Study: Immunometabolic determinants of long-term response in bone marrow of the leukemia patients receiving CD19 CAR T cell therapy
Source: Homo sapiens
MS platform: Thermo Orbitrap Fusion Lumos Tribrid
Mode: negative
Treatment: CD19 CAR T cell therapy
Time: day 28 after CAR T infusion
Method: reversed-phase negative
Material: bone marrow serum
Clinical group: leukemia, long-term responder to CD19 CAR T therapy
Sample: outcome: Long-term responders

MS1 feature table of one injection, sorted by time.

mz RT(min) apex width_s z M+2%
309.9050 13.05 3.3e5 5 - -
753.6963 13.05 3.1e5 4 - -
496.7587 13.05 2.8e5 7 - -
315.8582 13.05 2.7e5 7 - -
603.7697 13.05 2.7e5 6 - -
458.8338 13.05 2.6e5 5 - -
158.9786 13.06 8.9e5 20 - -
306.9094 13.06 7.3e5 7 - -
604.7679 13.06 5.6e5 5 - -
308.9070 13.06 5.0e5 6 - -
494.7621 13.06 3.3e5 6 - -
263.9172 13.06 3.2e5 5 - -
635.6986 13.06 2.9e5 7 - -
394.8342 13.07 6.7e5 10 - -
975.4910 13.07 4.4e5 14 1 -
941.1126 13.07 3.7e5 9 1 -
454.8406 13.07 2.8e5 8 - -
620.7448 13.08 9.2e5 4 - -
621.7429 13.08 8.3e5 4 1 32
334.8237 13.08 6.4e5 11 - -
619.7468 13.08 5.6e5 4 - -
395.8325 13.08 3.7e5 12 - -
348.8282 13.08 3.6e5 11 - -
547.7418 13.08 2.6e5 4 - -
939.1154 13.08 2.5e5 9 - -
688.7322 13.08 2.1e5 4 - -
618.7484 13.08 2.1e5 4 - -
695.6738 13.08 2.0e5 3 - -
470.8177 13.09 8.2e5 5 - -
539.8033 13.09 6.8e5 5 - -
279.8946 13.09 6.2e5 5 - -
243.9091 13.09 3.4e5 13 - -
475.8091 13.09 2.3e5 7 - -
364.8426 13.09 2.3e5 11 - -
546.7432 13.09 2.2e5 3 - -
346.8320 13.10 1.4e6 10 - -
791.1857 13.10 1.3e6 9 - -
324.8825 13.10 8.6e5 5 - -
540.8011 13.10 8.5e5 5 1 -
146.9612 13.10 6.8e5 12 - -
453.8432 13.10 4.2e5 4 - -
183.8979 13.10 3.6e5 12 - -
452.8449 13.10 3.2e5 4 - -
538.8053 13.10 3.0e5 6 - -
137.8924 13.10 2.6e5 14 - -
209.0041 13.10 2.5e5 32 - -
188.9980 13.10 2.1e5 17 - -
602.7714 13.10 2.1e5 5 - -
118.9268 13.10 2.0e5 14 - -
601.7740 13.10 2.0e5 2 - -
792.1842 13.11 1.3e6 9 1 26
345.8342 13.11 1.1e6 13 - -
261.9140 13.11 8.8e5 14 - -
304.9142 13.11 7.3e5 5 - -
347.8300 13.11 6.1e5 13 - -
391.8721 13.11 4.4e5 7 - -
337.8620 13.11 3.9e5 8 - -
940.1140 13.11 3.5e5 8 - -
762.5081 13.11 3.3e5 17 1 -
139.9081 13.11 2.7e5 14 - -
401.0053 13.11 2.2e5 19 - -
229.9161 13.11 2.2e5 9 - -
773.2137 13.12 5.0e5 7 1 -
390.8732 13.12 4.2e5 11 - -
214.9937 13.12 2.0e5 13 - -
790.1871 13.13 5.7e5 8 - -
352.8655 13.13 4.7e5 10 - -
384.8056 13.13 2.4e5 9 - -
223.0000 13.13 2.2e5 11 - -
922.1421 13.13 2.2e5 4 - -
202.9937 13.13 2.1e5 14 - -
415.0214 13.13 2.1e5 20 - -
800.5451 13.14 7.5e5 13 - -
382.8089 13.14 5.0e5 8 - -
772.2146 13.14 4.5e5 7 - -
859.1729 13.14 3.0e5 9 - -
276.9916 13.14 2.2e5 15 - -
856.6069 13.15 6.5e5 12 1 24
642.2569 13.15 6.1e5 7 - -
583.2336 13.15 4.9e5 10 1 -
810.5663 13.15 3.5e5 10 - -
381.8109 13.15 2.6e5 9 - -
291.0074 13.15 2.5e5 26 - -
582.2356 13.15 2.4e5 8 - -
343.9949 13.15 2.3e5 10 - -
433.0119 13.15 2.2e5 19 - -
876.5755 13.15 2.2e5 17 - -
1138.5876 13.15 2.2e5 6 1 -
465.0183 13.15 2.1e5 15 - -
342.8362 13.15 2.1e5 8 - -
388.8418 13.15 2.0e5 21 - -
255.2329 13.16 9.2e5 11 1 -
670.2897 13.16 8.5e5 10 1 -
711.2429 13.16 7.7e5 8 1 -
710.2441 13.16 5.2e5 10 - -
178.2983 13.16 4.3e5 2 - -
744.5552 13.16 3.3e5 10 - -
860.1714 13.16 3.1e5 9 1 -
145.9417 13.16 3.0e5 27 - -
687.5449 13.16 2.4e5 13 - -
273.0166 13.16 2.4e5 16 - -
287.1136 13.16 2.2e5 14 - -
774.5302 13.16 2.0e5 14 - -
776.5451 13.17 7.0e5 17 1 23
801.5485 13.17 4.0e5 13 - -
1321.8931 13.17 2.3e5 6 1 -
770.5708 13.17 2.1e5 14 1 -
405.0174 13.17 2.0e5 17 - -
747.5661 13.18 1.4e6 13 1 -
530.3025 13.18 1.4e6 11 1 32
745.5516 13.18 9.8e5 14 1 -
824.5454 13.18 4.7e5 14 1 -
773.5821 13.18 4.3e5 12 1 -
189.9316 13.18 3.7e5 27 - -
143.0714 13.18 2.6e5 18 - -
323.8731 13.18 2.5e5 14 - -
1103.6506 13.18 2.5e5 8 - -
329.9018 13.18 2.4e5 14 - -
855.6598 13.18 2.0e5 10 - -
742.5398 13.18 2.0e5 15 1 -
187.9418 13.19 1.1e6 17 - -
362.8754 13.19 7.2e5 20 1 -
612.2616 13.19 6.5e5 13 1 -
719.5351 13.19 5.1e5 13 - -
727.2650 13.19 5.0e5 10 1 -
681.2592 13.19 5.0e5 9 1 -
232.9320 13.19 3.8e5 16 - -
324.8707 13.19 2.9e5 14 - -
738.2761 13.19 2.3e5 10 - -
855.5921 13.19 2.3e5 14 - -
457.2369 13.19 2.0e5 12 - -
654.3124 13.19 2.0e5 11 - -
224.0619 13.20 5.7e5 41 2 -
173.0456 13.20 5.1e5 17 - -
238.0774 13.20 4.9e5 37 2 -
508.3404 13.20 4.3e5 12 - -
351.8675 13.20 3.8e5 11 - -
564.3309 13.21 3.6e5 14 - -
481.2578 13.21 3.5e5 10 - -
676.3063 13.21 2.8e5 8 - -
569.3648 13.22 4.8e5 15 - -
178.2952 13.22 3.7e5 16 - -
377.2003 13.22 3.5e5 13 - -
245.1030 13.22 2.8e5 16 - -
720.5382 13.22 2.3e5 14 - -
749.2464 13.22 2.2e5 8 - -
203.9367 13.23 3.1e5 15 - -
229.9372 13.23 2.0e5 18 - -
215.0924 13.24 2.6e5 21 - -
129.9363 13.25 8.9e5 14 - -
173.9262 13.25 6.3e5 14 - -
231.0874 13.25 3.4e5 18 - -
299.9192 13.25 3.3e5 13 - -
280.9381 13.26 4.1e5 9 - -
248.0800 13.26 3.8e5 22 - -
157.9313 13.26 2.1e5 23 - -
557.3211 13.26 2.1e5 17 - -
178.9574 13.27 4.4e5 9 - -
204.9565 13.28 1.2e6 11 - -
232.9518 13.28 2.7e5 11 - -
254.9390 13.28 2.6e5 8 - -
242.9435 13.28 2.5e5 19 - -
715.2775 13.28 2.5e5 9 - -
657.3321 13.29 8.6e5 15 - -
1061.6785 13.29 3.6e5 8 1 -
158.9511 13.30 3.4e5 10 - -
256.9551 13.31 9.3e5 12 - -
634.3343 13.31 6.5e5 11 1 -
184.9504 13.31 4.6e5 13 - -
556.3174 13.31 3.2e5 16 - -
328.1622 13.32 1.1e6 18 2 -
379.1903 13.33 2.1e5 20 - -
686.2600 13.34 4.8e5 14 - -
640.2562 13.34 4.3e5 13 1 -
335.8911 13.34 2.9e5 19 - -
136.9836 13.34 2.7e5 22 - -
714.2783 13.34 2.6e5 11 - -
281.2484 13.34 2.1e5 13 - -
556.3337 13.34 2.0e5 4 - -
685.2546 13.35 5.1e5 16 - -
152.9786 13.35 3.8e5 23 - -
658.3355 13.35 3.3e5 16 - -
620.2928 13.36 5.3e5 14 1 -
712.2756 13.38 4.7e5 11 - -
619.2896 13.39 1.5e6 17 - -
128.9749 13.39 7.9e5 18 - -
320.8866 13.39 6.9e5 18 - -
339.8571 13.39 6.1e5 17 - -
309.8567 13.39 3.8e5 20 - -
187.9288 13.39 2.5e5 18 - -
289.8856 13.39 2.0e5 15 - -
711.2697 13.40 5.2e5 11 - -
666.2719 13.40 3.7e5 12 1 -
349.8670 13.40 3.2e5 19 - -
310.8551 13.40 2.8e5 20 - -
523.7745 13.40 2.3e5 12 - -
386.8409 13.41 2.3e5 15 - -
484.7899 13.41 2.1e5 13 - -
472.8338 13.41 2.0e5 15 - -
180.8997 13.43 1.1e6 17 - -
136.9098 13.43 7.9e5 17 - -
172.8679 13.43 5.1e5 15 - -
321.8722 13.43 3.2e5 16 - -
335.8619 13.43 2.8e5 15 - -
257.9135 13.43 2.0e5 21 - -
329.8283 13.44 2.5e5 14 - -
188.9331 13.45 3.7e5 17 - -
240.9108 13.45 2.5e5 15 - -
170.8709 13.46 7.5e5 16 - -
126.8810 13.46 7.1e5 16 - -
285.9085 13.46 5.7e5 21 - -
128.8781 13.46 5.1e5 15 - -
162.8392 13.46 5.1e5 17 - -
182.8967 13.46 4.2e5 15 - -
138.9069 13.46 2.7e5 16 - -
275.8795 13.46 2.6e5 20 - -
455.7872 13.46 2.5e5 15 - -
328.8288 13.46 2.3e5 13 - -
466.8171 13.46 2.2e5 14 - -
334.8635 13.47 2.9e5 12 - -
385.8332 13.47 2.8e5 15 - -
209.9268 13.48 6.4e5 25 - -
521.7739 13.48 4.9e5 13 - -
105.9359 13.48 2.6e5 18 - -
404.8465 13.48 2.1e5 13 - -
102.9488 13.49 1.5e6 20 - -
498.7842 13.49 6.9e5 14 - -
326.8301 13.49 5.9e5 12 - -
453.7868 13.49 5.7e5 12 - -
123.9464 13.49 5.6e5 21 - -
197.8898 13.49 3.9e5 12 - -
340.8356 13.49 3.6e5 15 - -
305.8608 13.49 3.5e5 15 - -
207.9186 13.49 3.4e5 13 - -
482.7894 13.49 3.2e5 10 - -
365.8843 13.49 3.2e5 24 - -
528.2639 13.50 5.9e5 29 - -
236.9291 13.50 5.3e5 26 - -
258.9157 13.50 3.8e5 19 - -
136.8629 13.51 5.9e5 15 - -
160.8421 13.51 5.5e5 16 - -
144.9432 13.51 2.9e5 19 - -
189.8581 13.51 2.4e5 11 - -
375.8434 13.52 4.9e5 16 - -
297.8273 13.52 4.0e5 15 - -
187.8611 13.52 3.7e5 10 - -
434.1432 13.52 2.9e5 14 1 -
237.9304 13.52 2.1e5 22 - -
350.8583 13.52 2.0e5 19 - -
348.8594 13.52 2.0e5 19 - -
229.8743 13.55 6.7e5 20 - -
118.9268 13.56 4.1e5 4 - -
197.9025 13.56 3.0e5 13 - -
231.8712 13.56 2.4e5 21 - -
162.9825 13.56 2.3e5 57 - -
233.9308 13.56 8.0e5 26 - -
178.9778 13.56 7.8e5 21 - -
219.8455 13.56 3.9e5 22 - -
469.7815 13.56 3.1e5 12 - -
199.8984 13.56 2.6e5 14 - -
137.8990 13.56 2.4e5 14 - -
303.9136 13.56 2.2e5 17 - -
135.9020 13.57 7.8e5 14 - -
414.0858 13.57 4.4e5 11 1 65
424.1145 13.57 4.2e5 8 1 37
420.8415 13.57 4.0e5 18 - -
252.9163 13.57 4.0e5 11 - -
221.8425 13.57 3.1e5 18 - -
122.8941 13.57 2.5e5 11 - -
356.8306 13.57 2.5e5 18 - -
217.8655 13.58 1.3e6 11 - -
242.8874 13.58 2.5e5 9 - -
219.8626 13.58 2.2e5 9 - -
116.9233 13.63 2.0e5 4 - -
101.9411 13.64 8.3e5 22 1 -
130.9365 13.64 2.5e5 11 - -
174.9263 13.64 2.1e5 11 - -
121.9046 13.65 4.5e5 14 - -
163.8975 13.66 1.0e6 14 - -
165.8945 13.66 3.6e5 13 - -
119.9074 13.67 1.4e6 8 - -
407.7817 13.67 5.2e5 24 - -
118.9326 13.67 4.3e5 5 - -
213.9187 13.67 2.4e5 9 - -
290.8538 13.69 7.3e5 20 - -
231.8849 13.69 2.2e5 11 - -
212.9108 13.70 6.0e5 9 - -
116.9229 13.70 3.3e5 7 - -
246.8639 13.70 2.9e5 22 - -
144.9918 13.71 5.6e5 49 - -
294.8308 13.71 3.3e5 20 1 -
116.9220 13.71 2.2e5 3 - -
119.9074 13.77 9.9e5 6 - -
275.8241 13.78 2.0e5 5 - -
297.7336 13.79 1.4e6 3 1 46
160.8421 13.79 1.2e6 3 - -
241.7936 13.79 1.1e6 3 - -
295.7366 13.79 1.1e6 3 1 -
162.8391 13.79 1.1e6 3 - -
153.8686 13.79 1.1e6 4 - -
125.8732 13.79 1.0e6 4 - -
157.8631 13.79 8.8e5 4 - -
193.8157 13.79 8.3e5 2 - -
257.8193 13.79 7.9e5 3 - -
251.8223 13.79 7.6e5 4 - -
243.7905 13.79 7.3e5 3 - -
127.8702 13.79 7.0e5 3 - -
255.8223 13.79 7.0e5 3 - -
404.0571 13.79 6.0e5 4 1 79
277.7702 13.79 5.7e5 3 - -
279.7672 13.79 5.7e5 3 - -
155.8657 13.79 5.5e5 5 - -
161.8500 13.79 5.0e5 3 - -
159.8601 13.79 4.7e5 4 - -
179.8412 13.79 4.7e5 3 - -
163.8470 13.79 4.5e5 3 - -
306.7501 13.79 4.4e5 4 1 31
219.8455 13.79 4.2e5 3 - -
323.7528 13.79 3.9e5 7 1 40
177.8449 13.79 3.4e5 2 - -
221.8425 13.79 3.3e5 3 - -
164.8362 13.79 3.1e5 3 - -
174.8872 13.79 3.0e5 3 - -
203.8445 13.79 2.8e5 3 - -
259.8162 13.79 2.7e5 3 - -
181.8379 13.79 2.7e5 3 - -
196.8115 13.79 2.7e5 2 - -
280.8248 13.79 2.6e5 6 - -
188.9077 13.79 2.6e5 4 - -
253.8194 13.79 2.6e5 4 - -
406.6758 13.79 2.5e5 6 1 48
214.8325 13.79 2.4e5 4 - -
273.8272 13.79 2.1e5 4 - -
342.8250 13.79 2.0e5 5 - -
341.7190 13.80 1.2e6 5 1 65
116.9334 13.81 7.7e5 6 - -
222.8300 13.81 2.2e5 5 - -
224.8271 13.81 2.1e5 4 - -
136.8917 13.82 1.1e6 16 - -
135.8948 13.82 4.3e5 16 - -
132.9002 13.82 2.0e5 16 - -
184.9160 13.82 2.0e5 19 - -
423.6785 13.83 4.6e5 6 1 39
257.8566 13.83 4.4e5 16 - -
234.8200 13.83 4.3e5 5 - -
173.8713 13.83 4.1e5 18 - -
161.9137 13.83 4.0e5 5 - -
333.7814 13.83 3.0e5 6 1 -
200.8589 13.84 1.4e6 5 - -
214.8594 13.84 1.4e6 6 - -
387.7014 13.84 1.1e6 4 1 14
199.8510 13.84 1.1e6 15 - -
338.7612 13.84 8.5e5 5 1 11
218.8525 13.84 7.9e5 6 - -
416.7045 13.84 7.8e5 4 1 22
487.6269 13.84 6.1e5 3 1 20
299.7765 13.84 6.0e5 4 1 13
361.7765 13.84 5.7e5 5 1 -
101.9338 13.84 5.1e5 18 - -
314.7846 13.84 4.5e5 5 1 -
145.9237 13.84 4.3e5 20 1 -
246.8865 13.84 3.9e5 19 - -
257.8466 13.84 3.8e5 7 - -
324.7867 13.84 3.7e5 5 1 -
438.6869 13.84 3.6e5 4 1 29
433.7066 13.84 3.3e5 14 1 23
201.8590 13.84 3.0e5 5 - -
385.7066 13.84 2.8e5 5 1 -
312.8358 13.84 2.5e5 6 - -
200.8512 13.84 2.4e5 15 - -
225.8614 13.84 2.4e5 11 - -
113.9263 13.84 2.3e5 20 - -
396.7173 13.84 2.3e5 5 1 63
224.8613 13.85 1.2e6 14 - -
259.8559 13.85 4.8e5 17 - -
212.9108 13.85 4.6e5 10 - -
133.9236 13.85 2.9e5 19 - -
285.7810 13.85 2.8e5 6 - -
450.7093 13.85 2.6e5 6 1 -
355.7635 13.85 2.3e5 6 - -
384.7662 13.85 2.1e5 6 1 -
116.9344 13.87 6.0e5 5 - -
198.8622 13.87 2.1e5 16 - -
378.7786 13.88 6.1e5 25 - -
329.8386 13.88 4.9e5 25 1 -
311.8336 13.88 4.3e5 22 - -
446.7664 13.89 2.2e5 17 - -
156.9965 13.91 4.4e5 6 - -
173.9262 13.93 1.2e6 23 - -
213.9186 13.95 2.0e5 12 - -
307.8562 13.97 9.7e5 27 1 16
420.8416 13.97 4.6e5 30 - -
365.8844 13.98 2.6e5 39 - -
356.8306 13.99 2.9e5 30 - -
498.7842 13.99 2.7e5 21 - -
375.8435 13.99 2.1e5 30 - -
197.9026 14.00 2.7e5 48 - -
217.8656 14.01 6.6e5 61 - -
350.8584 14.01 2.3e5 24 - -
135.9021 14.06 5.6e5 44 - -
